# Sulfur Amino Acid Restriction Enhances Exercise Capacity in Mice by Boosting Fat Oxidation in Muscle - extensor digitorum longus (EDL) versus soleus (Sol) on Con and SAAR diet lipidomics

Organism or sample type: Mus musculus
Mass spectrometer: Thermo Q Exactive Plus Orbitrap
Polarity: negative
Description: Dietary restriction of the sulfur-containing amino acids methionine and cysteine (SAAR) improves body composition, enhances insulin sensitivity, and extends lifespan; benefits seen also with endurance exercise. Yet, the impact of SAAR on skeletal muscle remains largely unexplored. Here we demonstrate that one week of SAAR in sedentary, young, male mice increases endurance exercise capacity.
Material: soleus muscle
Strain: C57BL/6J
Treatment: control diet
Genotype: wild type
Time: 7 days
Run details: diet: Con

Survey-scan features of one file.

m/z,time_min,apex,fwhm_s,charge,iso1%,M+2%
793.249,14.92,9.6e4,10,-,-,-
697.527,14.92,9.6e4,7,-,-,-
761.291,14.92,9.2e4,10,-,-,-
663.969,14.92,8.8e4,74,-,-,-
967.880,14.92,8.5e4,20,1,72,-
758.650,14.92,7.8e4,20,-,-,-
211.098,14.92,7.3e4,46,-,-,-
371.207,14.92,6.2e4,25,-,-,-
477.234,14.92,3.9e4,13,-,-,-
888.513,14.95,1.9e5,13,1,58,-
955.845,14.95,1.8e5,18,-,-,-
598.541,14.95,1.0e5,6,-,-,-
836.509,14.95,9.3e4,7,1,75,-
423.222,14.95,9.2e4,42,-,-,-
327.233,14.95,9.1e4,13,-,-,-
631.469,14.95,8.0e4,10,-,-,-
674.513,14.97,1.6e5,14,-,-,-
763.271,14.97,1.1e5,15,1,53,-
767.216,14.97,9.6e4,8,-,-,-
778.538,14.97,9.4e4,8,-,-,-
736.218,14.97,7.1e4,17,-,-,-
829.536,14.99,1.6e5,10,-,-,-
834.604,14.99,1.1e5,29,-,-,-
777.562,14.99,9.6e4,10,-,-,-
981.768,14.99,8.8e4,48,1,86,-
473.400,14.99,8.2e4,10,-,-,-
994.791,14.99,8.0e4,10,-,-,-
662.970,14.99,7.9e4,18,-,-,-
761.913,14.99,7.6e4,10,-,-,-
662.913,14.99,5.7e4,22,-,-,-
287.150,14.99,4.8e4,15,-,-,-
997.762,15.02,1.6e5,42,1,89,-
543.441,15.02,1.1e5,8,-,-,-
239.060,15.02,9.0e4,11,-,-,-
404.105,15.02,8.9e4,34,-,-,-
553.875,15.02,7.4e4,10,-,-,-
437.436,15.02,7.3e4,41,-,-,-
742.973,15.02,6.4e4,13,-,-,-
259.155,15.02,6.3e4,46,-,-,-
467.410,15.02,6.2e4,42,-,-,-
387.202,15.02,5.9e4,22,-,-,-
866.467,15.02,5.9e4,10,-,-,-
201.904,15.02,5.9e4,10,-,-,-
283.414,15.02,5.4e4,18,-,-,-
202.903,15.02,4.9e4,10,-,-,-
930.502,15.04,1.2e5,8,-,-,-
906.543,15.04,8.3e4,8,-,-,-
865.671,15.04,8.2e4,64,-,-,-
819.791,15.04,7.4e4,10,-,-,-
624.577,15.04,6.3e4,43,-,-,-
325.311,15.04,5.5e4,14,-,-,-
313.218,15.04,5.1e4,48,-,-,-
286.000,15.04,5.1e4,18,-,-,-
649.514,15.06,1.6e5,10,1,34,-
663.629,15.06,1.5e5,15,1,45,-
697.587,15.06,1.4e5,20,-,-,-
806.594,15.06,1.1e5,10,1,78,-
898.558,15.06,1.1e5,8,1,69,-
854.628,15.06,1.0e5,20,-,-,-
596.006,15.06,7.7e4,8,-,-,-
770.615,15.06,5.5e4,10,-,-,-
255.363,15.06,5.4e4,15,-,-,-
747.543,15.09,1.2e5,29,-,-,-
846.576,15.09,1.2e5,7,1,75,57
791.762,15.09,8.5e4,10,-,-,-
873.590,15.09,8.2e4,10,-,-,-
730.539,15.09,8.0e4,7,-,-,-
877.527,15.09,6.6e4,20,-,-,-
694.557,15.09,5.6e4,35,-,-,-
283.417,15.09,5.4e4,17,-,-,-
490.302,15.09,5.1e4,13,-,-,-
217.108,15.09,4.6e4,15,-,-,-
988.626,15.11,1.9e5,8,1,52,-
610.542,15.11,9.4e4,7,-,-,-
379.083,15.11,6.4e4,14,-,-,-
909.596,15.11,5.8e4,8,-,-,-
957.564,15.11,5.4e4,6,-,-,-
489.250,15.11,5.0e4,10,-,-,-
882.578,15.13,1.4e5,8,1,53,-
623.490,15.13,1.2e5,15,1,45,-
758.489,15.13,1.1e5,6,-,-,-
898.600,15.13,8.5e4,11,-,-,-
864.534,15.13,6.4e4,6,-,-,-
952.581,15.16,7.9e4,8,-,-,-
818.593,15.16,6.4e4,14,-,-,-
925.664,15.16,5.4e4,8,-,-,-
331.140,15.16,5.1e4,53,-,-,-
243.087,15.16,4.3e4,7,-,-,-
599.319,15.18,1.5e5,8,-,-,-
673.504,15.18,7.3e4,7,-,-,-
865.579,15.18,6.3e4,21,-,-,-
375.181,15.18,5.0e4,10,-,-,-
626.338,15.20,1.1e5,8,-,-,-
601.317,15.20,7.2e4,7,-,-,-
667.517,15.20,5.6e4,11,-,-,-
366.271,15.20,5.2e4,8,-,-,-
461.312,15.20,4.6e4,41,-,-,-
283.155,15.20,4.3e4,21,-,-,-
832.608,15.23,1.1e5,8,-,-,-
931.596,15.23,6.2e4,8,-,-,-
561.453,15.23,6.0e4,6,-,-,-
407.282,15.23,3.9e4,13,-,-,-
850.558,15.25,1.4e5,8,1,46,-
645.558,15.25,7.3e4,69,-,-,-
813.707,15.25,7.2e4,7,-,-,-
291.989,15.25,6.2e4,73,-,-,-
421.204,15.25,5.3e4,8,-,-,-
820.656,15.25,5.2e4,17,-,-,-
896.592,15.25,5.1e4,7,-,-,-
845.635,15.27,1.5e5,8,-,-,-
753.564,15.27,1.3e5,30,-,-,-
784.503,15.27,1.0e5,13,1,55,45
449.361,15.27,9.8e4,11,-,-,-
724.547,15.27,7.3e4,17,-,-,-
811.523,15.27,7.1e4,6,-,-,-
772.588,15.27,6.5e4,7,-,-,-
890.549,15.27,5.8e4,13,-,-,-
301.166,15.27,4.2e4,14,-,-,-
814.641,15.30,1.3e5,7,1,51,-
862.515,15.30,9.7e4,10,-,-,-
697.504,15.30,8.5e4,8,-,-,-
213.077,15.30,5.1e4,11,-,-,-
301.129,15.30,4.8e4,13,-,-,-
791.637,15.32,7.5e4,183,-,-,-
766.614,15.32,6.9e4,103,-,-,-
968.561,15.32,6.9e4,7,-,-,-
223.134,15.32,6.0e4,124,-,-,-
269.140,15.32,5.9e4,28,-,-,-
285.134,15.32,5.6e4,63,-,-,-
756.555,15.34,1.3e5,11,1,52,-
956.560,15.34,1.3e5,11,1,48,-
234.976,15.34,7.5e4,151,-,-,-
664.310,15.34,7.5e4,8,-,-,-
914.506,15.34,6.5e4,10,-,-,-
878.537,15.34,5.9e4,6,-,-,-
777.622,15.34,5.4e4,44,-,-,-
826.638,15.34,5.3e4,34,-,-,-
342.112,15.34,5.2e4,14,-,-,-
327.145,15.34,4.3e4,8,-,-,-
991.813,15.34,4.1e4,7,-,-,-
621.474,15.37,1.6e5,11,1,39,-
744.592,15.37,1.4e5,18,-,-,-
978.642,15.37,1.3e5,11,1,49,-
889.701,15.37,1.2e5,10,1,61,-
872.594,15.37,1.0e5,11,-,-,-
852.512,15.37,9.5e4,10,-,-,-
993.790,15.37,6.0e4,14,-,-,-
298.247,15.37,5.6e4,41,-,-,-
259.155,15.37,5.4e4,11,-,-,-
996.789,15.37,5.1e4,21,-,-,-
977.797,15.37,5.0e4,17,-,-,-
882.667,15.37,4.6e4,6,-,-,-
746.346,15.39,9.2e4,8,-,-,-
855.551,15.39,8.3e4,8,-,-,-
393.374,15.39,7.9e4,18,-,-,-
389.182,15.39,4.5e4,24,-,-,-
813.540,15.39,4.0e4,6,-,-,-
682.612,15.41,1.6e5,11,1,62,-
723.543,15.41,1.4e5,23,-,-,-
877.533,15.41,1.0e5,11,-,-,-
807.612,15.41,8.4e4,20,-,-,-
771.520,15.41,8.3e4,7,1,67,-
655.593,15.41,6.8e4,11,-,-,-
821.644,15.41,4.9e4,14,-,-,-
465.468,15.44,1.4e5,42,1,37,-
808.503,15.44,1.4e5,8,1,45,-
835.522,15.44,1.0e5,13,-,-,-
914.550,15.44,7.7e4,7,-,-,-
908.561,15.44,6.6e4,8,-,-,-
211.063,15.44,4.2e4,17,-,-,-
954.643,15.46,9.5e4,10,-,-,-
802.514,15.46,9.1e4,10,1,51,-
848.594,15.46,6.8e4,10,-,-,-
401.130,15.46,5.9e4,122,-,-,-
605.479,15.48,1.9e5,11,1,47,-
699.478,15.48,6.6e4,42,-,-,-
896.593,15.48,4.6e4,10,-,-,-
714.545,15.51,1.4e5,14,1,44,-
864.449,15.51,5.4e4,10,-,-,-
452.456,15.51,4.5e4,13,-,-,-
865.580,15.51,4.1e4,10,-,-,-
876.574,15.53,1.7e5,11,1,61,-
908.274,15.53,1.2e5,10,1,42,-
935.292,15.53,1.0e5,10,-,-,-
940.564,15.53,8.7e4,18,-,-,-
610.541,15.53,6.3e4,7,-,-,-
678.531,15.53,4.0e4,6,-,-,-
403.264,15.53,3.8e4,8,-,-,-
834.522,15.55,1.5e5,14,-,-,-
839.558,15.55,5.6e4,14,-,-,-
817.308,15.55,5.3e4,18,-,-,-
700.482,15.55,5.1e4,13,-,-,-
923.658,15.55,3.7e4,7,-,-,-
685.589,15.58,8.1e4,8,-,-,-
852.530,15.58,6.1e4,8,-,-,-
861.538,15.58,5.9e4,17,-,-,-
807.634,15.58,5.7e4,6,-,-,-
517.406,15.58,5.5e4,8,-,-,-
553.875,15.58,5.3e4,89,-,-,-
827.726,15.60,1.1e5,11,1,62,-
651.477,15.60,9.9e4,7,-,-,-
773.535,15.60,5.8e4,7,-,-,-
681.532,15.60,5.1e4,16,-,-,-
202.903,15.60,4.2e4,15,-,-,-
860.639,15.63,1.4e5,11,-,-,-
866.673,15.63,1.1e5,10,1,64,-
481.426,15.65,1.4e5,15,-,-,-
876.530,15.65,6.8e4,6,-,-,-
647.575,15.65,6.1e4,37,-,-,-
305.023,15.65,4.6e4,21,-,-,-
419.240,15.65,4.5e4,11,-,-,-
265.849,15.65,4.4e4,8,-,-,-
327.218,15.65,3.8e4,17,-,-,-
705.653,15.67,1.5e5,13,1,58,-
900.572,15.67,1.0e5,10,1,52,-
699.546,15.67,8.9e4,21,-,-,-
224.827,15.67,8.6e4,11,-,-,-
222.830,15.67,8.4e4,11,-,-,-
219.855,15.67,7.4e4,8,-,-,-
221.852,15.67,6.5e4,11,-,-,-
263.852,15.67,6.0e4,70,-,-,-
297.869,15.67,5.8e4,13,-,-,-
843.634,15.67,5.3e4,13,-,-,-
396.146,15.67,5.2e4,10,-,-,-
299.866,15.67,5.1e4,13,-,-,-
341.161,15.67,5.0e4,41,-,-,-
431.337,15.67,4.7e4,7,-,-,-
489.250,15.67,4.7e4,22,-,-,-
217.108,15.67,4.7e4,8,-,-,-
253.145,15.67,4.6e4,20,-,-,-
297.135,15.67,4.3e4,7,-,-,-
244.976,15.67,4.1e4,31,-,-,-
788.561,15.70,1.6e5,14,1,61,-
226.982,15.70,6.6e4,6,-,-,-
290.969,15.70,6.5e4,97,-,-,-
701.515,15.70,6.4e4,13,-,-,-
689.966,15.70,5.0e4,42,-,-,-
301.130,15.70,5.0e4,14,-,-,-
503.229,15.70,4.6e4,13,-,-,-
379.083,15.70,4.5e4,27,-,-,-
311.223,15.70,4.5e4,21,-,-,-
317.125,15.70,4.2e4,8,-,-,-
257.176,15.70,3.9e4,10,-,-,-
299.114,15.70,3.7e4,8,-,-,-
339.145,15.70,3.6e4,11,-,-,-
806.571,15.72,1.4e5,8,-,-,-
973.811,15.72,7.5e4,7,-,-,-
817.583,15.72,7.0e4,187,-,-,-
369.127,15.72,6.3e4,17,-,-,-
311.150,15.72,6.0e4,53,-,-,-
255.088,15.72,5.9e4,14,-,-,-
387.026,15.72,5.8e4,24,-,-,-
201.077,15.72,5.8e4,13,-,-,-
410.162,15.72,5.7e4,10,-,-,-
490.302,15.72,5.5e4,49,-,-,-
805.614,15.72,5.2e4,20,-,-,-
998.770,15.72,4.9e4,8,-,-,-
750.619,15.72,3.8e4,13,-,-,-
415.234,15.72,3.6e4,18,-,-,-
903.633,15.74,1.7e5,10,1,59,36
771.632,15.74,9.3e4,10,1,64,-
760.294,15.74,7.6e4,31,-,-,-
906.605,15.74,7.5e4,11,-,-,-
684.602,15.74,6.6e4,13,-,-,-
327.145,15.74,6.3e4,48,-,-,-
999.864,15.74,5.7e4,11,-,-,-
215.129,15.74,5.3e4,39,-,-,-
243.087,15.74,5.1e4,28,-,-,-
269.140,15.74,4.8e4,13,-,-,-
357.156,15.74,4.7e4,18,-,-,-
213.077,15.74,4.6e4,22,-,-,-
343.140,15.74,4.6e4,17,-,-,-
239.093,15.74,4.6e4,30,-,-,-
219.175,15.74,4.5e4,76,-,-,-
691.962,15.74,4.5e4,11,-,-,-
387.203,15.74,4.5e4,17,-,-,-
403.197,15.74,4.3e4,34,-,-,-
736.225,15.74,4.2e4,14,-,-,-
727.566,15.77,1.0e5,22,-,-,-
907.604,15.77,7.4e4,10,-,-,-
315.181,15.77,5.6e4,56,-,-,-
255.124,15.77,5.2e4,28,-,-,-
200.950,15.77,4.8e4,24,-,-,-
259.082,15.77,4.7e4,11,-,-,-
234.158,15.77,3.9e4,27,-,-,-
301.202,15.77,3.8e4,10,-,-,-
956.663,15.79,8.4e4,18,1,70,-
705.679,15.79,7.1e4,15,-,-,-
523.331,15.79,3.8e4,11,-,-,-
701.579,15.81,8.1e4,24,-,-,-
211.063,15.81,5.0e4,10,-,-,-
342.112,15.81,5.0e4,52,-,-,-
825.583,15.81,4.6e4,8,-,-,-
325.311,15.81,4.1e4,15,-,-,-
666.963,15.81,4.1e4,8,-,-,-
728.595,15.84,1.8e5,15,-,-,-
861.643,15.84,1.6e5,14,1,53,-
940.672,15.84,1.3e5,8,1,57,-
778.597,15.84,9.0e4,10,-,-,-
255.363,15.84,5.7e4,48,-,-,-
283.417,15.84,5.5e4,48,-,-,-
807.611,15.84,4.3e4,15,-,-,-
389.182,15.84,4.2e4,8,-,-,-
483.133,15.84,3.8e4,8,-,-,-
934.566,15.86,5.9e4,15,-,-,-
838.308,15.86,5.5e4,6,-,-,-
884.683,15.88,1.4e5,13,1,57,-
638.573,15.88,9.9e4,11,1,55,-
677.545,15.88,9.0e4,8,-,-,-
675.477,15.88,8.1e4,7,-,-,-
860.637,15.88,6.9e4,10,-,-,-
685.590,15.88,5.6e4,8,-,-,-
495.442,15.88,5.1e4,32,-,-,-
259.155,15.88,4.4e4,34,-,-,-
687.572,15.88,3.7e4,15,-,-,-
563.552,15.91,1.6e5,15,1,49,-
786.519,15.91,1.5e5,10,1,46,48
819.792,15.91,1.3e5,15,1,56,-
695.528,15.91,9.1e4,8,-,-,-
813.538,15.91,8.6e4,10,-,-,-
255.104,15.91,5.6e4,32,-,-,-
273.063,15.91,5.4e4,118,-,-,-
817.308,15.91,4.1e4,11,-,-,-
675.521,15.93,1.8e5,8,1,47,-
847.824,15.93,9.8e4,14,1,63,-
624.069,15.93,6.9e4,10,-,-,-
698.504,15.93,6.9e4,10,-,-,-
211.098,15.93,5.2e4,20,-,-,-
681.532,15.93,4.4e4,14,-,-,-
841.739,15.93,4.3e4,8,-,-,-
341.161,15.93,4.2e4,14,-,-,-
627.477,15.95,1.7e5,10,1,42,27
728.533,15.95,1.4e5,28,1,67,-
363.252,15.95,5.2e4,44,-,-,-
810.278,15.95,5.0e4,42,-,-,-
662.970,15.95,4.5e4,32,-,-,-
675.667,15.98,1.7e5,14,1,61,-
713.290,15.98,6.0e4,55,-,-,-
663.969,15.98,5.5e4,104,-,-,-
270.252,15.98,4.3e4,20,-,-,-
503.229,15.98,4.2e4,7,-,-,-
251.129,15.98,4.0e4,8,-,-,-
295.155,15.98,3.6e4,13,-,-,-
387.026,16.00,5.3e4,44,-,-,-
850.610,16.00,5.3e4,7,-,-,-
423.421,16.00,4.7e4,7,-,-,-
744.270,16.00,4.4e4,8,-,-,-
695.550,16.02,8.7e4,14,-,-,-
758.948,16.02,7.3e4,8,-,-,-
924.675,16.02,5.9e4,7,-,-,-
993.790,16.02,5.7e4,17,-,-,-
818.629,16.05,1.6e5,8,1,47,-
537.489,16.05,7.6e4,59,-,-,-
760.278,16.05,5.5e4,21,-,-,-
809.283,16.05,5.0e4,17,-,-,-
677.435,16.05,3.8e4,6,-,-,-
493.499,16.07,1.8e5,14,1,39,-
874.709,16.07,1.6e5,10,-,-,-
884.580,16.07,1.2e5,11,1,60,-
755.551,16.07,1.0e5,31,-,-,-
639.522,16.07,5.6e4,17,-,-,-
807.632,16.09,1.7e5,17,1,58,-
917.648,16.09,9.4e4,7,1,48,-
977.886,16.09,7.7e4,14,-,-,-
950.692,16.09,4.9e4,7,-,-,-
700.482,16.09,4.8e4,32,-,-,-
379.083,16.09,4.4e4,14,-,-,-
865.576,16.09,4.4e4,10,-,-,-
204.940,16.09,3.9e4,17,-,-,-
862.665,16.12,1.7e5,11,1,79,-
721.545,16.12,1.4e5,8,-,-,-
649.590,16.12,1.1e5,34,-,-,-
692.343,16.12,8.8e4,11,-,-,-
680.513,16.12,4.6e4,6,-,-,-
213.113,16.12,4.2e4,20,-,-,-
754.580,16.14,1.8e5,25,1,37,-
693.652,16.14,8.0e4,11,-,-,-
822.604,16.14,5.2e4,7,-,-,-
477.393,16.14,5.2e4,10,-,-,-
699.545,16.14,4.2e4,23,-,-,-
509.457,16.14,4.0e4,6,-,-,-
209.155,16.14,4.0e4,6,-,-,-
973.810,16.16,1.6e5,14,1,63,53
848.640,16.19,1.5e5,8,1,48,50
885.707,16.19,8.9e4,10,-,-,-
982.873,16.19,6.3e4,11,-,-,-
969.610,16.19,6.0e4,7,-,-,-
389.182,16.19,4.9e4,13,-,-,-
798.606,16.21,8.0e4,32,-,-,-
421.405,16.21,7.1e4,11,-,-,-
686.271,16.21,6.0e4,44,-,-,-
709.565,16.21,5.7e4,23,-,-,-
501.206,16.21,4.9e4,20,-,-,-
805.594,16.23,1.3e5,13,-,-,-
993.803,16.23,1.0e5,15,-,-,-
479.484,16.23,6.2e4,31,-,-,-
729.273,16.23,5.2e4,8,-,-,-
933.770,16.23,5.2e4,10,-,-,-
553.281,16.23,5.0e4,7,-,-,-
211.098,16.23,4.2e4,11,-,-,-
